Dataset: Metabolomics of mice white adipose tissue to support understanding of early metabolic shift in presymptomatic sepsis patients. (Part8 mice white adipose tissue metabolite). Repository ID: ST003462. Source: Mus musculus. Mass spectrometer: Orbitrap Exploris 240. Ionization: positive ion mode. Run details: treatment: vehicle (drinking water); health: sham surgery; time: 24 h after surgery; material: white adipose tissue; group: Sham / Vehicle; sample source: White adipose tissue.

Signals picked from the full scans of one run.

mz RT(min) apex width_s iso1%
296.158 6.19 3.8e5 3 -
374.872 6.19 3.5e5 3 -
655.839 6.19 3.0e5 3 79
185.128 6.19 3.0e5 3 -
329.224 6.19 2.8e5 3 -
661.635 6.19 2.7e5 3 -
346.180 6.19 2.5e5 3 -
259.106 6.19 2.0e5 3 -
579.799 6.19 1.7e5 4 81
332.128 6.19 1.5e5 3 -
562.306 6.19 1.4e5 3 -
443.717 6.19 1.4e5 3 -
649.680 6.19 1.1e5 3 -
532.298 6.19 8.9e4 3 -
546.180 6.21 9.1e5 3 -
548.039 6.21 8.2e5 3 -
639.044 6.21 7.9e5 3 171
767.052 6.21 7.7e5 3 -
764.248 6.21 7.3e5 3 -
546.037 6.21 7.2e5 3 -
636.708 6.21 7.0e5 3 159
767.253 6.21 6.6e5 3 -
546.323 6.21 6.6e5 3 -
548.326 6.21 6.4e5 3 -
764.049 6.21 6.2e5 3 -
547.895 6.21 5.2e5 3 -
373.245 6.21 4.8e5 3 -
764.449 6.21 4.8e5 3 -
479.785 6.21 4.5e5 3 -
766.650 6.21 4.4e5 5 -
767.454 6.21 4.3e5 3 -
764.650 6.21 4.2e5 3 -
546.466 6.21 3.9e5 3 -
477.908 6.21 3.8e5 3 -
763.848 6.21 3.7e5 3 -
545.893 6.21 3.6e5 3 -
958.312 6.21 3.6e5 3 71
958.563 6.21 3.3e5 3 -
954.808 6.21 3.2e5 3 -
478.033 6.21 3.1e5 3 -
479.910 6.21 3.1e5 4 -
171.114 6.21 3.0e5 5 -
478.158 6.21 2.8e5 3 -
955.058 6.21 2.5e5 3 -
480.036 6.21 2.5e5 3 -
641.546 6.21 2.5e5 4 74
590.320 6.21 2.3e5 3 -
427.256 6.21 2.1e5 3 -
548.612 6.21 2.0e5 3 -
289.116 6.21 2.0e5 3 -
523.324 6.21 1.8e5 3 -
646.030 6.21 1.7e5 3 -
955.311 6.21 1.7e5 3 -
548.755 6.21 1.5e5 3 -
632.374 6.21 1.3e5 3 -
632.540 6.21 1.3e5 3 -
549.898 6.21 1.3e5 4 -
769.654 6.21 1.2e5 3 -
594.349 6.21 1.1e5 3 -
758.446 6.21 9.0e4 5 -
407.265 6.22 9.5e5 3 -
766.852 6.22 7.7e5 3 -
394.197 6.22 7.1e5 3 -
89.060 6.22 5.3e5 4 -
449.795 6.22 4.5e5 3 -
479.660 6.22 4.3e5 4 -
371.716 6.22 4.2e5 3 38
548.468 6.22 3.9e5 5 -
593.346 6.22 3.8e5 3 117
472.240 6.22 3.7e5 2 -
457.254 6.22 3.2e5 3 77
569.312 6.22 2.9e5 3 -
641.714 6.22 2.6e5 3 65
550.185 6.22 2.5e5 3 -
479.535 6.22 2.3e5 3 -
540.314 6.22 2.1e5 2 -
380.198 6.22 1.9e5 6 41
109.101 6.22 1.8e5 3 -
402.235 6.22 1.8e5 3 -
177.112 6.22 1.5e5 3 -
345.213 6.22 1.3e5 7 -
135.102 6.23 9.6e5 3 -
73.065 6.23 5.2e5 3 -
550.041 6.23 2.9e5 3 -
550.326 6.23 2.3e5 3 -
374.238 6.23 2.1e5 3 -
506.279 6.23 1.8e5 2 -
357.212 6.23 1.7e5 7 -
712.748 6.23 1.5e5 3 -
173.081 6.23 1.2e5 3 -
648.198 6.23 9.4e4 3 -
384.582 6.23 8.7e4 5 -
647.397 6.24 5.1e5 3 103
312.153 6.24 3.8e5 2 -
867.099 6.24 3.6e5 3 -
290.171 6.24 3.2e5 5 -
304.187 6.24 3.0e5 3 -
421.777 6.24 2.7e5 3 -
201.123 6.24 1.6e5 5 -
866.499 6.24 1.6e5 3 -
722.751 6.24 1.5e5 3 -
554.328 6.24 1.3e5 2 -
644.212 6.24 1.3e5 3 -
576.369 6.24 1.1e5 6 78
481.412 6.24 9.8e4 3 -
500.356 6.25 8.5e5 3 -
725.663 6.25 6.0e5 3 -
529.651 6.25 5.1e5 3 88
577.929 6.25 5.1e5 3 -
580.732 6.25 5.0e5 3 -
725.913 6.25 4.9e5 3 -
722.159 6.25 4.8e5 3 -
578.129 6.25 4.6e5 3 -
580.932 6.25 4.3e5 3 -
250.681 6.25 4.1e5 3 -
577.728 6.25 4.0e5 3 -
866.898 6.25 3.8e5 3 -
580.531 6.25 3.7e5 3 -
876.898 6.25 3.7e5 3 -
721.908 6.25 3.3e5 3 126
725.412 6.25 3.3e5 3 44
581.133 6.25 3.2e5 3 -
877.099 6.25 2.7e5 3 -
866.698 6.25 2.7e5 3 -
726.164 6.25 2.5e5 3 -
578.331 6.25 2.4e5 3 -
876.697 6.25 2.4e5 3 -
332.182 6.25 2.4e5 3 -
877.300 6.25 2.2e5 3 -
585.956 6.25 1.9e5 2 -
472.324 6.25 1.7e5 5 -
867.300 6.25 1.7e5 3 -
722.664 6.25 1.6e5 3 -
324.155 6.25 1.5e5 3 -
484.278 6.25 1.4e5 3 -
722.584 6.25 1.3e5 3 -
554.041 6.25 1.3e5 3 -
484.111 6.25 1.3e5 3 -
147.076 6.25 1.2e5 4 -
444.318 6.25 1.1e5 5 -
646.546 6.25 1.1e5 3 -
277.118 6.26 7.6e5 3 -
295.129 6.26 7.6e5 3 -
274.176 6.26 4.7e5 3 -
296.158 6.26 4.3e5 3 -
372.187 6.26 3.1e5 3 -
239.137 6.26 2.4e5 2 -
721.861 6.26 1.7e5 3 -
536.987 6.26 1.7e5 3 -
581.335 6.26 1.7e5 3 -
473.271 6.26 1.7e5 2 -
187.144 6.26 1.6e5 3 -
731.944 6.26 1.5e5 3 -
520.275 6.26 1.4e5 3 -
343.198 6.26 1.3e5 3 -
332.218 6.26 1.1e5 3 -
170.117 6.26 1.1e5 3 -
892.905 6.26 9.7e4 3 -
396.213 6.26 9.2e4 3 -
508.272 6.27 7.7e5 3 83
579.326 6.27 2.8e5 3 -
547.292 6.27 1.7e5 3 116
419.244 6.27 1.6e5 3 -
586.823 6.27 1.6e5 3 -
157.086 6.27 1.4e5 5 -
892.705 6.27 1.3e5 4 -
133.076 6.28 9.6e5 3 -
281.113 6.28 7.6e5 3 -
209.138 6.28 4.8e5 3 -
536.810 6.28 4.1e5 2 -
432.732 6.28 3.6e5 3 -
615.114 6.28 3.5e5 3 -
634.342 6.28 3.1e5 3 -
891.112 6.28 2.9e5 3 -
500.320 6.28 2.6e5 3 -
891.311 6.28 2.5e5 3 -
890.910 6.28 2.4e5 3 -
891.514 6.28 2.4e5 3 -
819.483 6.28 2.0e5 3 -
428.754 6.28 1.8e5 3 -
506.306 6.28 1.7e5 3 -
892.503 6.28 1.6e5 3 -
820.152 6.28 1.5e5 3 -
892.302 6.28 1.2e5 3 -
488.272 6.28 1.1e5 5 -
742.594 6.28 1.1e5 3 -
891.713 6.28 1.0e5 3 -
890.711 6.28 1.0e5 3 -
524.266 6.28 9.8e4 3 -
381.211 6.29 5.2e5 3 -
577.770 6.29 4.8e5 3 63
561.317 6.29 3.6e5 3 53
709.357 6.29 3.5e5 3 77
515.319 6.29 3.4e5 3 -
320.164 6.29 2.6e5 5 -
614.864 6.29 2.6e5 3 89
683.367 6.29 2.5e5 4 -
560.665 6.29 2.5e5 3 85
451.266 6.29 2.0e5 3 -
326.169 6.29 1.5e5 3 -
594.992 6.29 1.4e5 3 -
189.123 6.29 1.4e5 3 -
358.207 6.30 8.7e5 3 -
374.228 6.30 6.2e5 3 -
430.267 6.30 4.8e5 3 -
527.355 6.30 4.3e5 3 -
502.337 6.30 3.3e5 3 -
570.805 6.30 2.9e5 3 68
122.096 6.30 2.2e5 3 -
330.213 6.30 2.0e5 3 -
275.160 6.30 1.8e5 5 -
606.322 6.30 1.6e5 3 -
586.333 6.30 1.2e5 5 -
360.213 6.30 1.1e5 4 -
566.332 6.30 9.1e4 3 -
554.312 6.32 1.0e6 3 104
302.207 6.32 7.0e5 3 -
227.175 6.32 3.9e5 5 -
72.081 6.32 3.8e5 3 -
294.861 6.32 3.5e5 3 41
415.261 6.32 3.1e5 3 -
551.281 6.32 2.8e5 3 96
409.208 6.32 2.8e5 3 -
324.189 6.32 2.7e5 3 -
213.160 6.32 2.4e5 4 -
792.078 6.32 2.0e5 3 -
950.292 6.32 1.7e5 3 -
732.661 6.32 1.4e5 3 -
589.134 6.32 1.3e5 3 -
629.826 6.32 1.2e5 6 -
215.093 6.32 1.2e5 129 -
295.165 6.33 7.5e5 3 -
673.039 6.33 4.7e5 3 116
267.134 6.33 4.3e5 3 -
359.265 6.33 4.0e5 3 -
308.161 6.33 3.9e5 3 -
584.333 6.33 3.5e5 3 -
169.086 6.33 2.9e5 4 -
644.022 6.33 2.3e5 3 124
132.102 6.33 1.8e5 4 -
687.367 6.33 1.7e5 2 -
300.192 6.33 1.7e5 5 -
483.519 6.33 1.5e5 3 -
187.096 6.33 1.4e5 5 -
199.144 6.33 1.4e5 4 -
572.342 6.33 1.3e5 4 -
204.123 6.33 1.1e5 3 -
269.095 6.34 7.4e5 3 -
259.105 6.34 5.5e5 3 -
794.413 6.34 4.9e5 3 -
183.102 6.34 4.5e5 5 -
120.081 6.34 4.5e5 3 -
316.223 6.34 3.2e5 3 -
953.094 6.34 2.9e5 3 -
794.246 6.34 2.8e5 3 122
952.894 6.34 2.0e5 3 -
431.703 6.34 1.2e5 4 -
152.020 6.34 9.2e4 3 -
397.261 6.35 8.7e5 3 47
278.186 6.35 5.1e5 3 -
378.202 6.35 3.2e5 3 -
794.747 6.35 3.0e5 3 -
353.722 6.35 2.8e5 3 36
418.265 6.35 2.6e5 3 -
611.367 6.35 2.5e5 3 -
172.133 6.35 2.4e5 4 -
953.294 6.35 2.1e5 3 -
439.740 6.35 2.0e5 3 -
577.636 6.35 1.2e5 4 -
755.405 6.35 1.2e5 3 -
568.000 6.35 1.1e5 6 -
763.956 6.36 8.4e5 3 -
573.813 6.36 7.1e5 3 49
597.857 6.36 7.1e5 3 -
726.894 6.36 6.1e5 3 77
407.767 6.36 5.6e5 3 -
725.662 6.36 5.4e5 3 -
763.706 6.36 5.3e5 3 131
728.918 6.36 4.9e5 3 128
729.167 6.36 4.8e5 3 -
577.298 6.36 4.8e5 3 -
583.535 6.36 4.6e5 3 -
372.214 6.36 4.6e5 3 46
503.325 6.36 4.1e5 3 32
583.735 6.36 3.9e5 3 -
675.418 6.36 3.7e5 3 74
580.732 6.36 3.7e5 3 -
764.458 6.36 3.4e5 3 -
436.237 6.36 3.3e5 3 -
725.413 6.36 2.9e5 3 131
580.932 6.36 2.9e5 3 -
654.370 6.36 2.9e5 2 -
580.531 6.36 2.8e5 3 -
583.335 6.36 2.6e5 3 -
421.281 6.36 2.6e5 2 -
393.213 6.36 2.5e5 4 -
682.411 6.36 2.5e5 3 -
522.803 6.36 2.3e5 3 -
550.646 6.36 2.2e5 3 -
726.162 6.36 2.0e5 3 -
611.565 6.36 2.0e5 3 -
415.195 6.36 2.0e5 3 -
602.851 6.36 1.9e5 3 43
590.334 6.36 1.4e5 3 -
540.029 6.36 1.1e5 7 120
616.331 6.36 9.5e4 5 -
608.339 6.37 3.0e5 3 -
904.463 6.37 2.8e5 3 -
500.356 6.37 2.8e5 3 -
904.212 6.37 2.7e5 3 -
617.137 6.37 2.3e5 3 94
252.166 6.37 2.0e5 3 -
486.279 6.37 1.7e5 3 -
602.600 6.37 1.7e5 3 -
225.110 6.37 1.6e5 5 -
697.040 6.37 1.5e5 3 -
395.727 6.37 1.1e5 5 -
691.349 6.37 1.0e5 6 -
188.152 6.38 7.1e5 3 -
416.228 6.38 6.0e5 3 34
329.150 6.38 5.4e5 3 -
253.164 6.38 4.2e5 4 -
333.156 6.38 3.6e5 3 -
416.213 6.38 2.9e5 3 -
461.926 6.38 1.7e5 3 -
102.091 6.38 1.6e5 8 -
373.245 6.38 9.5e4 5 -
660.390 6.38 9.0e4 3 -
433.225 6.39 4.8e5 3 43
395.750 6.39 4.8e5 3 43
561.315 6.39 4.7e5 3 -
561.768 6.39 2.7e5 3 -
741.402 6.39 2.6e5 3 -
360.729 6.39 2.4e5 3 -
443.741 6.39 2.1e5 3 -
418.908 6.39 2.1e5 3 -
613.193 6.39 1.6e5 3 94
403.219 6.39 1.5e5 4 -
735.631 6.39 1.5e5 3 -
661.341 6.39 1.2e5 4 -
735.831 6.39 1.1e5 3 -
698.383 6.39 1.1e5 3 -
499.810 6.39 9.9e4 5 -
379.221 6.40 5.5e5 3 53
419.775 6.40 2.0e5 3 55
454.769 6.40 2.0e5 3 -
531.319 6.40 1.9e5 3 -
163.075 6.40 1.9e5 3 -
525.882 6.40 1.5e5 3 -
738.382 6.40 1.1e5 5 134
211.144 6.40 9.9e4 3 -
735.432 6.40 9.2e4 3 -
657.887 6.42 5.2e5 3 46
487.266 6.42 5.2e5 3 -
657.636 6.42 4.0e5 3 96
477.738 6.42 3.1e5 3 -
613.336 6.42 1.5e5 3 -
582.311 6.42 1.3e5 3 -
278.232 6.42 1.2e5 3 -
402.233 6.43 1.1e6 3 19
263.142 6.43 6.5e5 3 -
408.709 6.43 5.0e5 3 -
614.664 6.43 4.6e5 3 81
306.145 6.43 4.4e5 3 -
324.189 6.43 3.3e5 5 -
115.075 6.43 2.0e5 14 -
713.538 6.43 1.3e5 3 -
358.222 6.44 4.2e5 3 -
691.863 6.44 3.0e5 3 82
374.239 6.44 1.8e5 3 -
838.469 6.44 1.8e5 3 105
566.641 6.44 1.6e5 3 -
461.578 6.44 1.3e5 3 108
577.288 6.44 1.2e5 3 -
430.210 6.44 1.1e5 3 -
629.366 6.44 1.0e5 3 -
302.207 6.45 6.8e5 5 14
767.947 6.45 5.2e5 3 80
544.345 6.45 4.3e5 3 -
317.147 6.45 3.5e5 3 -
481.793 6.45 3.3e5 3 -
564.344 6.45 3.1e5 3 121
81.070 6.45 3.1e5 3 -
129.055 6.45 2.6e5 3 -
127.075 6.45 2.2e5 3 -
101.060 6.45 1.8e5 5 -
672.343 6.45 1.6e5 4 -
703.128 6.45 1.6e5 3 -
469.301 6.45 1.4e5 3 -
686.390 6.45 1.4e5 4 -
109.065 6.45 1.2e5 5 -
104.071 6.46 7.0e5 3 -
594.622 6.46 4.4e5 3 85
316.223 6.46 4.0e5 3 -
864.471 6.46 3.8e5 3 81
202.180 6.46 3.6e5 3 -
253.165 6.46 3.3e5 3 -
453.720 6.46 3.2e5 3 -
830.423 6.46 3.2e5 3 -
644.359 6.46 3.1e5 3 83
